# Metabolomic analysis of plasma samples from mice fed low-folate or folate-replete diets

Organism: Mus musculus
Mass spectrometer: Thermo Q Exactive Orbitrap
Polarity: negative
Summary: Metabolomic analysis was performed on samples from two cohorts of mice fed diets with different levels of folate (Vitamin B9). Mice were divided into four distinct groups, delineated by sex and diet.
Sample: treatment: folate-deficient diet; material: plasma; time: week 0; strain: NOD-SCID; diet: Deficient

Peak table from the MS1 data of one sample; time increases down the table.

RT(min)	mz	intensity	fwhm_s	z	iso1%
1.91	568.328	2.3e5	16	-	-
1.91	436.284	2.2e5	13	-	-
1.91	213.023	1.9e5	7	-	-
1.91	542.347	1.9e5	24	-	-
1.91	181.124	1.8e5	11	-	-
1.91	956.605	1.8e5	14	-	-
1.91	989.663	1.7e5	16	-	-
1.91	109.976	8.6e4	18	-	-
1.93	180.019	5.0e5	21	-	-
1.93	351.055	4.2e5	9	-	-
1.93	209.095	2.9e5	6	-	-
1.93	345.171	2.7e5	9	-	-
1.93	503.301	2.7e5	15	-	-
1.93	485.266	2.2e5	20	-	-
1.93	231.103	2.2e5	7	-	-
1.93	504.309	2.2e5	21	-	-
1.93	502.295	2.0e5	18	-	-
1.93	905.577	2.0e5	14	-	-
1.93	429.302	1.8e5	11	-	-
1.93	954.589	1.7e5	18	-	-
1.93	91.065	1.7e5	22	-	-
1.93	381.205	1.5e5	21	-	-
1.93	395.221	1.4e5	14	-	-
1.95	578.312	4.1e5	22	-	-
1.95	278.916	4.0e5	7	-	-
1.95	125.900	3.0e5	11	-	-
1.95	156.082	2.7e5	7	-	-
1.95	455.220	2.4e5	18	-	-
1.95	227.039	2.4e5	6	-	-
1.95	271.192	2.3e5	10	-	-
1.95	263.006	2.2e5	7	-	-
1.95	149.010	2.2e5	8	-	-
1.95	595.291	2.1e5	20	-	-
1.95	599.321	2.0e5	15	-	-
1.95	365.140	1.8e5	11	-	-
1.95	166.041	1.6e5	7	-	-
1.95	214.145	1.2e5	5	-	-
1.96	183.103	4.4e5	15	-	-
1.96	540.331	2.8e5	24	-	-
1.96	407.221	2.7e5	21	-	-
1.96	212.130	2.4e5	7	-	-
1.96	363.019	2.4e5	10	-	-
1.96	343.178	2.3e5	9	-	-
1.96	233.155	1.8e5	20	-	-
1.96	294.180	1.7e5	20	-	-
1.96	239.002	1.6e5	5	-	-
1.98	468.250	5.1e5	16	1	24
1.98	229.018	4.0e5	9	-	-
1.98	261.077	3.2e5	7	-	-
1.98	211.134	2.3e5	14	-	-
1.98	471.312	2.3e5	15	-	-
1.98	431.220	2.1e5	18	-	-
1.98	932.605	1.9e5	15	-	-
1.98	165.092	1.5e5	30	-	-
2.00	351.019	4.3e5	10	-	-
2.00	160.019	3.1e5	7	-	-
2.00	177.092	2.4e5	9	-	-
2.00	156.116	2.1e5	8	-	-
2.00	290.144	2.1e5	8	-	-
2.00	149.097	1.8e5	15	-	-
2.00	256.192	1.7e5	14	-	-
2.00	457.333	1.5e5	17	-	-
2.00	391.177	1.2e5	6	-	-
2.00	210.114	9.3e4	7	-	-
2.02	542.308	3.0e5	22	-	-
2.02	119.050	2.6e5	9	-	-
2.02	379.141	2.6e5	10	-	-
2.02	203.129	2.5e5	10	-	-
2.02	94.069	1.7e5	6	-	-
2.02	454.285	1.4e5	10	-	-
2.04	217.018	3.5e5	6	-	-
2.04	345.208	2.9e5	13	-	-
2.04	194.083	2.0e5	6	-	-
2.04	155.610	1.6e5	6	-	-
2.04	127.113	1.1e5	6	-	-
2.06	187.098	2.5e5	7	-	-
2.06	369.214	2.4e5	9	-	-
2.06	528.295	2.1e5	15	-	-
2.06	487.344	1.6e5	14	-	-
2.06	408.167	1.5e5	5	-	-
2.06	142.066	1.4e5	8	-	-
2.06	413.240	1.3e5	9	-	-
2.06	341.282	1.1e5	10	-	-
2.06	389.270	1.0e5	10	-	-
2.06	816.580	9.0e4	12	-	-
2.08	141.092	5.0e5	10	-	-
2.08	251.140	3.8e5	8	-	-
2.08	213.093	3.7e5	7	-	-
2.08	309.208	2.5e5	12	-	-
2.08	425.232	2.3e5	15	-	-
2.08	125.900	2.3e5	27	-	-
2.08	154.100	1.9e5	6	-	-
2.08	239.141	1.7e5	245	-	-
2.08	225.150	1.7e5	10	-	-
2.08	204.974	1.6e5	6	-	-
2.08	129.056	1.5e5	15	-	-
2.08	343.214	1.4e5	7	-	-
2.08	145.124	1.3e5	6	-	-
2.08	170.119	1.1e5	14	-	-
2.08	243.174	9.5e4	5	-	-
